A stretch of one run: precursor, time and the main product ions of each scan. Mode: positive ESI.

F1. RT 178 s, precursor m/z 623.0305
|peak_mz|RelativeIntensity|
|---|---|
|331.9535|23.79|
|351.9598|20.00|
|393.9698|38.19|
|413.9766|32.78|
|455.9870|24.56|
|475.9945|30.90|
|477.9901|39.78|
|540.0063|78.90|
|558.0169|25.93|
|623.0302|100.00|

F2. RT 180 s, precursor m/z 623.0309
|peak_mz|RelativeIntensity|
|---|---|
|331.9538|22.22|
|393.9708|44.42|
|413.9767|22.77|
|415.9742|19.40|
|455.9863|31.64|
|475.9938|30.16|
|477.9904|42.92|
|540.0067|78.55|
|558.0189|34.63|
|623.0313|100.00|

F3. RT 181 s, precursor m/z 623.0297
|peak_mz|RelativeIntensity|
|---|---|
|331.9547|20.29|
|393.9704|43.05|
|413.9784|17.20|
|415.9753|19.98|
|455.9883|30.61|
|475.9951|34.87|
|477.9901|34.13|
|540.0065|73.63|
|558.0172|24.94|
|623.0321|100.00|

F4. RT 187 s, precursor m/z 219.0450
|peak_mz|RelativeIntensity|
|---|---|
|115.0309|6.20|
|143.0387|20.52|
|171.0383|8.82|
|172.0369|100.00|
|174.0330|3.17|
|201.0347|19.31|
|219.0458|42.99|

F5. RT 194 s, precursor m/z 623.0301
|peak_mz|RelativeIntensity|
|---|---|
|289.9447|16.09|
|331.9556|24.46|
|393.9703|42.92|
|413.9758|26.50|
|455.9870|28.35|
|475.9921|31.96|
|477.9894|47.67|
|540.0056|73.89|
|558.0162|21.73|
|623.0314|100.00|

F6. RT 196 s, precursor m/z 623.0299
|peak_mz|RelativeIntensity|
|---|---|
|331.9552|21.26|
|393.9702|45.15|
|413.9777|26.46|
|415.9741|17.51|
|455.9875|29.40|
|475.9933|30.92|
|477.9896|32.07|
|540.0073|76.77|
|558.0177|29.30|
|623.0307|100.00|

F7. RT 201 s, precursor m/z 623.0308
|peak_mz|RelativeIntensity|
|---|---|
|331.9544|28.86|
|393.9698|52.20|
|413.9784|29.98|
|415.9719|27.29|
|455.9896|34.16|
|475.9919|38.27|
|477.9882|57.98|
|540.0068|85.50|
|558.0193|29.78|
|623.0311|100.00|

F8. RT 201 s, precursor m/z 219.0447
|peak_mz|RelativeIntensity|
|---|---|
|115.0302|7.03|
|143.0383|22.12|
|171.0383|10.07|
|172.0367|100.00|
|173.0406|3.78|
|174.0328|3.09|
|201.0348|21.48|
|219.0454|54.20|

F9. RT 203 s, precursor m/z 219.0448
|peak_mz|RelativeIntensity|
|---|---|
|115.0305|6.73|
|143.0384|23.01|
|171.0385|10.15|
|172.0367|100.00|
|173.0401|3.70|
|174.0327|3.01|
|201.0350|20.23|
|219.0454|47.09|

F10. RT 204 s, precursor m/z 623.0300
|peak_mz|RelativeIntensity|
|---|---|
|331.9553|20.93|
|393.9703|38.34|
|413.9757|27.54|
|415.9715|20.77|
|455.9875|24.40|
|475.9931|28.22|
|477.9904|45.03|
|540.0065|74.17|
|558.0177|27.31|
|623.0311|100.00|

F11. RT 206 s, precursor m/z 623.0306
|peak_mz|RelativeIntensity|
|---|---|
|331.9523|28.48|
|393.9702|36.82|
|413.9768|19.18|
|415.9735|18.27|
|455.9877|26.95|
|475.9944|25.46|
|477.9891|42.66|
|540.0071|72.28|
|558.0176|35.88|
|623.0330|100.00|

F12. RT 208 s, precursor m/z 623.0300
|peak_mz|RelativeIntensity|
|---|---|
|331.9539|23.97|
|393.9707|32.04|
|413.9780|30.18|
|415.9711|20.53|
|455.9890|28.11|
|475.9959|26.46|
|477.9879|46.68|
|540.0077|74.72|
|558.0169|28.11|
|623.0322|100.00|

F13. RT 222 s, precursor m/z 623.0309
|peak_mz|RelativeIntensity|
|---|---|
|331.9554|18.45|
|393.9716|41.76|
|413.9776|18.78|
|415.9718|18.87|
|455.9886|20.76|
|475.9948|21.47|
|477.9904|32.47|
|540.0061|70.80|
|558.0158|20.29|
|623.0315|100.00|

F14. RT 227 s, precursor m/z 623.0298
|peak_mz|RelativeIntensity|
|---|---|
|331.9541|23.01|
|393.9713|36.03|
|413.9785|24.48|
|415.9712|18.30|
|455.9885|26.68|
|475.9941|34.63|
|477.9903|46.06|
|540.0061|80.82|
|558.0190|22.78|
|623.0304|100.00|

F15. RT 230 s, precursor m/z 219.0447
|peak_mz|RelativeIntensity|
|---|---|
|115.0307|9.78|
|143.0380|9.20|
|171.0384|10.49|
|172.0367|100.00|
|173.0425|4.28|
|174.0340|3.82|
|201.0352|9.07|
|219.0456|44.36|

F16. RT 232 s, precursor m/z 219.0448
|peak_mz|RelativeIntensity|
|---|---|
|115.0303|7.99|
|143.0386|7.33|
|171.0378|10.79|
|172.0367|100.00|
|173.0417|4.64|
|174.0319|3.42|
|201.0350|8.65|
|219.0456|45.68|

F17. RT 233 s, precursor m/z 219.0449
|peak_mz|RelativeIntensity|
|---|---|
|115.0317|9.03|
|143.0387|10.49|
|171.0379|10.25|
|172.0368|100.00|
|201.0349|11.48|
|219.0455|46.51|

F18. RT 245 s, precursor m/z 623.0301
|peak_mz|RelativeIntensity|
|---|---|
|331.9532|22.73|
|393.9713|28.70|
|413.9752|22.35|
|415.9724|21.38|
|455.9873|22.13|
|475.9911|21.69|
|477.9897|24.50|
|540.0057|72.04|
|558.0154|24.32|
|623.0316|100.00|

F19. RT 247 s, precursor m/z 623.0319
|peak_mz|RelativeIntensity|
|---|---|
|289.9426|21.37|
|331.9541|25.47|
|393.9700|34.61|
|413.9765|24.89|
|415.9730|21.19|
|475.9938|37.84|
|477.9916|34.68|
|540.0069|77.89|
|558.0172|26.08|
|623.0311|100.00|

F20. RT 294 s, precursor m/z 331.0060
|peak_mz|RelativeIntensity|
|---|---|
|218.0050|15.42|
|219.0133|10.48|
|220.0200|36.43|
|265.9877|35.28|
|266.9909|8.36|
|267.9767|7.45|
|268.9753|100.00|
|283.9985|47.95|
|312.9975|42.46|
|331.0079|27.20|

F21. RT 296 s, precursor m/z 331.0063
|peak_mz|RelativeIntensity|
|---|---|
|218.0050|13.53|
|219.0130|10.33|
|220.0194|37.50|
|265.9882|29.52|
|266.9915|9.52|
|267.9770|7.85|
|268.9749|100.00|
|283.9982|54.74|
|312.9970|45.56|
|331.0074|28.81|

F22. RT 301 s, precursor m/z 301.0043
|peak_mz|RelativeIntensity|
|---|---|
|203.9982|9.67|
|225.9612|9.53|
|234.0041|8.97|
|238.9723|11.00|
|240.9847|32.96|
|247.0114|11.19|
|267.9719|13.09|
|282.9958|31.74|
|284.0020|20.21|
|301.0060|100.00|

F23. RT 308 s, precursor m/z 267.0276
|peak_mz|RelativeIntensity|
|---|---|
|171.0332|12.66|
|172.0364|4.28|
|174.0522|8.13|
|175.9980|4.67|
|184.0374|4.21|
|204.9968|9.12|
|219.0212|10.23|
|220.0199|100.00|
|249.0189|5.22|
|267.0292|43.99|

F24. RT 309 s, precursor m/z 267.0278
|peak_mz|RelativeIntensity|
|---|---|
|171.0332|10.72|
|172.0374|4.12|
|174.0520|7.32|
|175.9982|5.34|
|204.9968|9.81|
|219.0210|8.81|
|220.0200|100.00|
|221.0239|3.36|
|249.0192|3.81|
|267.0286|42.43|

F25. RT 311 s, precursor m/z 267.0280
|peak_mz|RelativeIntensity|
|---|---|
|171.0328|8.12|
|174.0518|8.80|
|175.9973|4.86|
|185.0443|4.29|
|204.9975|10.25|
|219.0211|7.89|
|220.0200|100.00|
|221.0227|5.04|
|249.0187|6.36|
|267.0288|42.26|

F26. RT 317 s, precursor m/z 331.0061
|peak_mz|RelativeIntensity|
|---|---|
|218.0068|10.49|
|220.0224|8.36|
|230.0097|8.40|
|250.9650|38.01|
|251.9730|37.65|
|265.9875|10.91|
|267.9693|15.87|
|268.9759|100.00|
|283.9991|49.56|
|298.9873|9.43|

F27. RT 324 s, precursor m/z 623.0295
|peak_mz|RelativeIntensity|
|---|---|
|331.9543|29.39|
|393.9712|44.08|
|413.9761|40.10|
|415.9747|28.23|
|455.9878|40.23|
|475.9947|41.21|
|477.9900|42.45|
|540.0068|95.36|
|558.0178|34.92|
|623.0316|100.00|

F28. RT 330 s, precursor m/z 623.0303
|peak_mz|RelativeIntensity|
|---|---|
|289.9428|18.89|
|331.9521|22.15|
|393.9706|40.45|
|413.9774|27.98|
|455.9891|36.64|
|475.9931|35.57|
|477.9898|35.31|
|540.0058|85.51|
|558.0184|25.46|
|623.0327|100.00|

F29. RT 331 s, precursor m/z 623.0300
|peak_mz|RelativeIntensity|
|---|---|
|331.9537|23.08|
|393.9690|41.37|
|413.9779|28.55|
|415.9739|21.50|
|455.9893|36.84|
|475.9924|35.27|
|477.9899|43.95|
|540.0074|80.45|
|558.0162|30.45|
|623.0303|100.00|

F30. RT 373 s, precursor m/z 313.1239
|peak_mz|RelativeIntensity|
|---|---|
|92.0492|19.43|
|108.0438|29.81|
|154.0616|5.50|
|156.0108|13.76|
|156.0762|39.89|
|157.0783|5.83|
|209.0778|8.22|
|213.0737|6.20|
|311.0802|42.48|
|313.1249|100.00|

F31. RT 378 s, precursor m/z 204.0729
|peak_mz|RelativeIntensity|
|---|---|
|118.0640|8.33|
|144.0433|12.25|
|146.0741|4.86|
|147.0831|5.67|
|175.0762|22.69|
|204.0747|100.00|

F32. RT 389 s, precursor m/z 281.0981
|peak_mz|RelativeIntensity|
|---|---|
|105.0329|12.08|
|149.0235|14.90|
|192.0128|8.26|
|207.0160|8.40|
|225.9813|8.22|
|232.0244|9.07|
|249.9811|11.57|
|265.0041|19.91|
|266.0057|8.25|
|281.0994|100.00|

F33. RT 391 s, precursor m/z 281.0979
|peak_mz|RelativeIntensity|
|---|---|
|105.0334|7.09|
|149.0224|10.53|
|156.0461|5.33|
|230.0271|4.68|
|234.0928|4.76|
|241.0051|6.90|
|249.9803|4.95|
|265.0043|15.17|
|267.0000|4.69|
|281.0992|100.00|

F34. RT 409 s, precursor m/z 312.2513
|peak_mz|RelativeIntensity|
|---|---|
|218.0046|6.75|
|219.0160|7.26|
|222.0371|12.29|
|232.0194|6.64|
|250.9843|19.53|
|251.9786|18.02|
|252.9799|44.07|
|266.0080|37.48|
|267.0022|23.95|
|268.0038|100.00|

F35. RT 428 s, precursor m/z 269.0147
|peak_mz|RelativeIntensity|
|---|---|
|176.0038|4.39|
|192.0143|8.63|
|205.0011|35.62|
|219.0186|9.41|
|220.0247|41.02|
|221.0131|25.51|
|236.0356|6.74|
|238.9691|26.05|
|253.9933|12.67|
|269.0161|100.00|

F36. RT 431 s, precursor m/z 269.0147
|peak_mz|RelativeIntensity|
|---|---|
|176.0020|8.23|
|192.0147|10.14|
|205.0014|53.08|
|219.0173|11.85|
|220.0247|56.74|
|221.0129|34.08|
|236.0359|9.93|
|238.9690|40.82|
|253.9928|19.91|
|269.0162|100.00|

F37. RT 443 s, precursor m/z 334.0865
|peak_mz|RelativeIntensity|
|---|---|
|99.0432|3.07|
|258.0808|5.26|
|286.0807|13.35|
|287.0793|100.00|
|288.0826|13.59|
|289.0589|12.93|
|316.0771|14.69|
|334.0876|59.03|

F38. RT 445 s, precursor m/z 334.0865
|peak_mz|RelativeIntensity|
|---|---|
|258.0802|6.72|
|286.0807|14.53|
|287.0790|100.00|
|288.0817|12.81|
|289.0601|8.11|
|316.0768|14.79|
|334.0878|70.95|

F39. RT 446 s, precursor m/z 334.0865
|peak_mz|RelativeIntensity|
|---|---|
|258.0805|7.46|
|286.0817|15.01|
|287.0792|100.00|
|288.0819|13.45|
|289.0612|7.23|
|316.0779|15.12|
|334.0876|60.74|

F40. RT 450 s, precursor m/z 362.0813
|peak_mz|RelativeIntensity|
|---|---|
|243.0700|4.21|
|286.0769|7.48|
|314.0767|14.18|
|315.0740|100.00|
|316.0761|16.06|
|344.0729|9.26|
|362.0830|50.83|

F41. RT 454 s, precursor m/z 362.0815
|peak_mz|RelativeIntensity|
|---|---|
|243.0697|3.81|
|286.0755|6.48|
|314.0766|15.05|
|315.0744|100.00|
|316.0761|12.01|
|344.0736|8.17|
|362.0828|74.07|

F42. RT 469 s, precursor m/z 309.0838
|peak_mz|RelativeIntensity|
|---|---|
|171.0388|17.11|
|172.0365|100.00|
|291.0746|10.41|
|293.2103|6.62|
|309.0860|15.98|

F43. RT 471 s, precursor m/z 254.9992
|peak_mz|RelativeIntensity|
|---|---|
|174.9954|9.86|
|176.0027|7.53|
|203.9947|22.20|
|205.0013|94.87|
|206.0067|7.09|
|206.9972|3.70|
|224.9534|9.75|
|239.9773|34.40|
|253.0055|3.85|
|255.0005|100.00|

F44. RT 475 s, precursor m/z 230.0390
|peak_mz|RelativeIntensity|
|---|---|
|87.0027|23.28|
|116.0495|7.40|
|144.0441|100.00|
|145.0469|10.76|
|212.1064|3.16|
|230.0393|16.93|

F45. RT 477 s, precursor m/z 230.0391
|peak_mz|RelativeIntensity|
|---|---|
|87.0025|23.12|
|112.9820|3.27|
|116.0496|9.41|
|144.0441|100.00|
|145.0467|10.72|
|230.0398|15.72|

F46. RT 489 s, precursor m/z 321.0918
|peak_mz|RelativeIntensity|
|---|---|
|212.1035|4.48|
|230.0643|4.83|
|245.0867|8.56|
|270.9219|3.32|
|273.0851|17.68|
|274.0840|97.22|
|275.0871|8.74|
|303.0820|6.82|
|318.9779|6.35|
|321.0922|100.00|

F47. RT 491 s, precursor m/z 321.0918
|peak_mz|RelativeIntensity|
|---|---|
|212.1045|3.87|
|245.0857|7.29|
|270.9200|4.13|
|273.0861|16.10|
|274.0834|100.00|
|275.0884|8.86|
|285.9431|4.46|
|303.0829|6.81|
|318.9782|4.95|
|321.0924|91.41|

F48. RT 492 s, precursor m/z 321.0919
|peak_mz|RelativeIntensity|
|---|---|
|245.0865|7.54|
|273.0861|20.79|
|274.0842|100.00|
|275.0870|11.87|
|300.9693|4.35|
|303.0839|5.72|
|318.9804|5.94|
|321.0923|88.72|

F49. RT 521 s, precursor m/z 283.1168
|peak_mz|RelativeIntensity|
|---|---|
|91.0539|11.91|
|119.0487|100.00|
|120.0525|10.00|

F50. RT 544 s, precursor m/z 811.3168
|peak_mz|RelativeIntensity|
|---|---|
|110.9898|33.74|
|374.0079|5.44|
|375.0022|5.76|
|376.0043|51.12|
|409.1629|100.00|
|410.1658|19.56|
|424.9962|16.72|
|425.1379|71.14|
|426.1414|14.78|
|427.1378|6.12|

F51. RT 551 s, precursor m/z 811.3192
|peak_mz|RelativeIntensity|
|---|---|
|110.9897|35.99|
|374.0094|4.24|
|375.0008|5.84|
|376.0038|41.53|
|409.1617|100.00|
|410.1653|22.27|
|424.9955|15.14|
|425.1389|68.75|
|426.1433|16.58|
|427.1381|4.79|

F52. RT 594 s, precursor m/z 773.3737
|peak_mz|RelativeIntensity|
|---|---|
|119.0496|7.86|
|175.0152|10.83|
|231.0783|8.28|
|267.1232|6.92|
|275.0681|6.57|
|331.1306|100.00|
|332.1337|14.47|
|387.1931|93.75|
|388.1967|16.99|
|773.3792|3.94|

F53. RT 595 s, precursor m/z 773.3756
|peak_mz|RelativeIntensity|
|---|---|
|119.0494|7.14|
|175.0155|11.04|
|231.0791|6.70|
|267.1234|6.09|
|275.0698|5.27|
|331.1307|100.00|
|332.1343|12.96|
|387.1933|92.87|
|388.1974|17.11|
|773.3771|4.33|

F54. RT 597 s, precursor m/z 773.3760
|peak_mz|RelativeIntensity|
|---|---|
|119.0489|8.89|
|175.0150|11.99|
|231.0788|6.75|
|267.1232|7.64|
|275.0686|8.25|
|331.1308|100.00|
|332.1344|15.64|
|387.1931|95.17|
|388.1969|20.29|
|773.3764|5.18|

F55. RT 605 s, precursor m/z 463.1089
|peak_mz|RelativeIntensity|
|---|---|
|387.1028|14.83|
|415.1036|13.02|
|416.1006|100.00|
|417.1020|22.67|
|418.1010|4.63|
|445.0997|12.14|
|463.1083|96.44|

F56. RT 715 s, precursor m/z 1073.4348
|peak_mz|RelativeIntensity|
|---|---|
|539.2115|2.75|
|1073.4377|100.00|

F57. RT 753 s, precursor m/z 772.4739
|peak_mz|RelativeIntensity|
|---|---|
|155.0107|4.19|
|322.3105|5.56|
|353.3049|96.09|
|354.3088|20.46|
|476.3134|7.13|
|494.3239|100.00|
|495.3244|34.18|
|496.3264|8.72|

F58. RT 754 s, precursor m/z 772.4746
|peak_mz|RelativeIntensity|
|---|---|
|155.0107|4.04|
|216.0646|4.46|
|322.3111|8.95|
|353.3061|94.24|
|354.3080|20.78|
|476.3136|5.70|
|494.3230|100.00|
|495.3250|35.99|
|496.3271|6.22|

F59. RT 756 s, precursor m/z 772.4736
|peak_mz|RelativeIntensity|
|---|---|
|216.0624|6.54|
|279.2663|4.79|
|322.3113|5.80|
|353.3048|100.00|
|354.3080|17.79|
|494.3239|88.77|
|495.3244|33.01|
|772.4847|15.59|

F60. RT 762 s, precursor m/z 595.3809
|peak_mz|RelativeIntensity|
|---|---|
|317.1137|10.66|
|595.3799|100.00|

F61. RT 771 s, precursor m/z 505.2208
|peak_mz|RelativeIntensity|
|---|---|
|105.0695|100.00|
|106.0731|8.83|
|119.0486|12.82|
|265.1071|3.57|
|353.3055|7.98|

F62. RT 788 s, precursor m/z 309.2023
|peak_mz|RelativeIntensity|
|---|---|
|221.1512|2.25|
|309.2028|100.00|

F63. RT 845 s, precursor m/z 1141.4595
|peak_mz|RelativeIntensity|
|---|---|
|1141.4646|100.00|

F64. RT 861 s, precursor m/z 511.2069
|peak_mz|RelativeIntensity|
|---|---|
|256.2628|100.00|
|257.2662|16.33|
|511.2085|15.44|

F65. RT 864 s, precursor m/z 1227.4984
|peak_mz|RelativeIntensity|
|---|---|
|1227.5028|100.00|

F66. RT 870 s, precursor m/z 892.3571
|peak_mz|RelativeIntensity|
|---|---|
|155.0704|5.81|
|889.8592|6.82|
|892.3605|100.00|

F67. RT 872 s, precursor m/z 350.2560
|peak_mz|RelativeIntensity|
|---|---|
|81.0691|21.55|
|95.0852|30.81|
|112.0284|16.80|
|131.0013|53.61|
|231.1425|17.97|
|295.1942|17.44|
|313.2736|23.44|
|335.2929|31.27|
|350.2574|100.00|

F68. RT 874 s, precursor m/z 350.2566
|peak_mz|RelativeIntensity|
|---|---|
|81.0696|17.08|
|95.0849|28.15|
|131.0011|38.18|
|295.1919|20.56|
|350.2571|100.00|

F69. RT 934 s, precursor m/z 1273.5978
|peak_mz|RelativeIntensity|
|---|---|
|581.2429|13.70|
|582.2463|4.01|
|637.3058|100.00|
|638.3091|34.89|
|639.3124|6.56|
|1273.6021|33.33|

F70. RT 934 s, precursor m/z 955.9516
|peak_mz|RelativeIntensity|
|---|---|
|581.2430|30.98|
|582.2464|9.78|
|637.3054|100.00|
|638.3088|37.50|
|639.3119|7.68|

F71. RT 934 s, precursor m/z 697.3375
|peak_mz|RelativeIntensity|
|---|---|
|147.1168|9.36|
|337.0235|23.85|
|393.0866|34.69|
|525.1816|24.44|
|581.2426|47.09|
|582.2457|14.87|
|637.3048|100.00|
|638.3073|38.96|
|639.3115|7.75|
|659.2877|12.27|

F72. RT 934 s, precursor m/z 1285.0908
|peak_mz|RelativeIntensity|
|---|---|
|637.3049|100.00|
|638.3089|40.53|
|659.2862|70.90|
|660.2916|21.51|
|966.4420|15.53|
|966.9452|13.27|
|1273.6008|50.39|
|1274.6063|36.77|
|1275.6077|14.73|
|1285.0917|31.45|

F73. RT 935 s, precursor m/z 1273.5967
|peak_mz|RelativeIntensity|
|---|---|
|581.2426|13.05|
|582.2463|3.77|
|637.3057|100.00|
|638.3090|34.20|
|639.3118|6.76|
|1273.6012|30.71|

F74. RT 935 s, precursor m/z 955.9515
|peak_mz|RelativeIntensity|
|---|---|
|581.2429|31.47|
|582.2463|9.68|
|637.3049|100.00|
|638.3083|37.43|
|639.3110|7.72|

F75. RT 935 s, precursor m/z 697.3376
|peak_mz|RelativeIntensity|
|---|---|
|147.1166|7.79|
|337.0234|26.25|
|393.0868|32.30|
|525.1798|25.27|
|581.2425|46.34|
|582.2463|15.83|
|637.3037|100.00|
|638.3079|32.96|
|639.3092|6.40|
|659.2870|11.64|

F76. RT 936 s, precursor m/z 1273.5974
|peak_mz|RelativeIntensity|
|---|---|
|581.2435|17.90|
|582.2464|5.10|
|637.3057|100.00|
|638.3093|41.38|
|639.3122|8.74|
|1273.6013|27.32|

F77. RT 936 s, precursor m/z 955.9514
|peak_mz|RelativeIntensity|
|---|---|
|581.2428|28.98|
|582.2467|9.56|
|637.3054|100.00|
|638.3087|36.74|
|639.3115|7.62|

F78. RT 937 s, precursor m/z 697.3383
|peak_mz|RelativeIntensity|
|---|---|
|147.1160|9.55|
|337.0239|25.49|
|393.0861|33.94|
|525.1798|22.20|
|581.2436|42.26|
|582.2477|15.75|
|637.3036|100.00|
|638.3068|35.35|
|639.3107|7.20|
|659.2858|12.38|

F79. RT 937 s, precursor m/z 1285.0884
|peak_mz|RelativeIntensity|
|---|---|
|637.3058|100.00|
|638.3095|36.60|
|659.2879|71.92|
|660.2895|28.49|
|966.4423|13.49|
|966.9425|14.72|
|1273.5994|51.27|
|1274.6029|36.16|
|1275.6083|17.13|
|1285.0898|27.12|

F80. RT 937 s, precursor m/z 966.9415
|peak_mz|RelativeIntensity|
|---|---|
|581.2443|29.22|
|582.2440|8.65|
|637.3046|100.00|
|638.3065|34.16|
|639.3135|8.86|
|659.2864|74.32|
|660.2901|28.32|
|966.9432|76.37|

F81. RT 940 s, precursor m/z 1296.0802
|peak_mz|RelativeIntensity|
|---|---|
|637.3061|6.88|
|659.2874|100.00|
|660.2906|36.67|
|661.2940|7.86|
|977.4350|21.68|
|977.9357|23.38|
|978.4376|13.11|
|978.9410|5.20|
|1293.5958|4.88|
|1296.0851|41.38|

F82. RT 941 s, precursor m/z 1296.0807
|peak_mz|RelativeIntensity|
|---|---|
|637.3059|5.81|
|659.2875|100.00|
|660.2903|34.01|
|661.2933|6.81|
|977.4340|20.68|
|977.9363|21.62|
|978.4381|12.60|
|978.9410|5.03|
|1293.5908|4.07|
|1296.0852|40.38|

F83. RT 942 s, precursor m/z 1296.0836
|peak_mz|RelativeIntensity|
|---|---|
|637.3059|5.29|
|659.2871|100.00|
|660.2906|33.13|
|661.2940|6.87|
|977.4355|19.96|
|977.9366|22.36|
|978.4384|14.09|
|978.9400|4.59|
|1293.5923|4.28|
|1296.0852|39.14|

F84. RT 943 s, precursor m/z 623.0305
|peak_mz|RelativeIntensity|
|---|---|
|83.0490|10.81|
|147.1173|9.72|
|393.9708|11.39|
|433.1542|29.51|
|434.1582|8.69|
|477.9897|10.54|
|540.0063|21.06|
|565.2491|12.57|
|621.3091|100.00|
|623.0304|25.94|

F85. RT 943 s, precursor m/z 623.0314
|peak_mz|RelativeIntensity|
|---|---|
|83.0491|7.80|
|147.1168|8.02|
|393.9709|8.72|
|413.9795|7.66|
|433.1542|29.58|
|477.9883|10.43|
|540.0063|16.58|
|565.2469|12.77|
|621.3085|100.00|
|623.0303|21.68|

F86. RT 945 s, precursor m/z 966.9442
|peak_mz|RelativeIntensity|
|---|---|
|581.2430|32.28|
|582.2449|7.95|
|637.3044|100.00|
|638.3076|36.72|
|639.3097|7.75|
|654.3300|5.28|
|659.2862|83.15|
|660.2925|26.61|
|661.2937|7.12|
|966.9446|87.79|

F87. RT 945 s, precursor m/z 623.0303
|peak_mz|RelativeIntensity|
|---|---|
|83.0490|11.62|
|147.1161|7.21|
|393.9705|9.04|
|433.1539|29.85|
|434.1582|8.32|
|477.9904|7.42|
|540.0063|14.89|
|565.2480|12.85|
|621.3091|100.00|
|623.0314|16.73|

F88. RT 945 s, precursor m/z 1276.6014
|peak_mz|RelativeIntensity|
|---|---|
|525.1800|3.20|
|581.2428|42.70|
|582.2462|17.72|
|583.2490|3.60|
|637.3052|100.00|
|638.3084|45.83|
|639.3111|10.21|
|1273.6012|35.64|
|1274.6046|40.28|
|1276.6111|5.09|

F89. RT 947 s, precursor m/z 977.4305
|peak_mz|RelativeIntensity|
|---|---|
|637.3063|9.51|
|638.3078|3.75|
|659.2859|100.00|
|660.2903|36.52|
|661.2926|9.25|
|974.4240|5.27|
|974.9291|7.45|
|975.4395|7.61|
|977.4354|85.25|

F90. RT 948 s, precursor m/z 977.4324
|peak_mz|RelativeIntensity|
|---|---|
|341.3044|53.27|
|342.3078|10.78|
|637.3039|7.64|
|638.3075|3.64|
|659.2866|100.00|
|660.2904|32.84|
|661.2917|6.31|
|974.4212|3.42|
|975.4489|6.27|
|977.4343|84.38|

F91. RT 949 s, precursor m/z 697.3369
|peak_mz|RelativeIntensity|
|---|---|
|147.1159|9.72|
|337.0237|25.85|
|393.0859|38.21|
|525.1805|24.49|
|526.1847|7.35|
|581.2424|54.25|
|582.2468|15.42|
|637.3034|100.00|
|638.3069|37.26|
|659.2852|28.08|

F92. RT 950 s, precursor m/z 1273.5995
|peak_mz|RelativeIntensity|
|---|---|
|581.2426|15.30|
|582.2438|4.40|
|637.3047|100.00|
|638.3083|35.33|
|639.3104|6.65|
|1273.5992|64.01|

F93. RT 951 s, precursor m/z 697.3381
|peak_mz|RelativeIntensity|
|---|---|
|147.1161|11.15|
|337.0238|23.93|
|393.0862|34.84|
|525.1801|25.59|
|581.2424|46.56|
|582.2455|13.60|
|637.3040|100.00|
|638.3068|34.50|
|639.3096|6.54|
|659.2852|24.04|

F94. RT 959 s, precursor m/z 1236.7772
|peak_mz|RelativeIntensity|
|---|---|
|368.3515|11.27|
|568.4563|100.00|
|569.4595|33.96|
|570.4631|6.10|

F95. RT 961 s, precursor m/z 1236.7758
|peak_mz|RelativeIntensity|
|---|---|
|368.3520|12.07|
|369.3554|3.11|
|568.4562|100.00|
|569.4600|34.55|
|570.4644|5.80|

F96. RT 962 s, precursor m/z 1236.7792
|peak_mz|RelativeIntensity|
|---|---|
|368.3527|12.54|
|369.3559|3.03|
|568.4568|100.00|
|569.4602|36.23|
|570.4644|6.47|

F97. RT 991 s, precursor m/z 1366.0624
|peak_mz|RelativeIntensity|
|---|---|
|155.0704|3.96|
|1366.0635|100.00|

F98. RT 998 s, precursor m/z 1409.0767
|peak_mz|RelativeIntensity|
|---|---|
|155.0707|5.24|
|563.5051|8.32|
|564.5079|4.50|
|1409.0815|100.00|

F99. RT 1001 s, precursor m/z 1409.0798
|peak_mz|RelativeIntensity|
|---|---|
|155.0697|4.42|
|563.5037|21.25|
|564.5085|8.44|
|704.5244|8.76|
|1409.0820|100.00|

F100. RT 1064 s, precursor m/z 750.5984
|peak_mz|RelativeIntensity|
|---|---|
|301.1412|13.46|
|413.2661|100.00|
|414.2703|25.29|
|415.2730|3.29|

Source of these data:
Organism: Burkholderia cenocepacia
Instrument: impact II
Preparation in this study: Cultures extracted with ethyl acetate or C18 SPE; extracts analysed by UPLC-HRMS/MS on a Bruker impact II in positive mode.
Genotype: wild type
Extract: ethyl acetate
Medium: M9 minimal medium
Method: positive mode, impact II
Strain: J2315
Dataset: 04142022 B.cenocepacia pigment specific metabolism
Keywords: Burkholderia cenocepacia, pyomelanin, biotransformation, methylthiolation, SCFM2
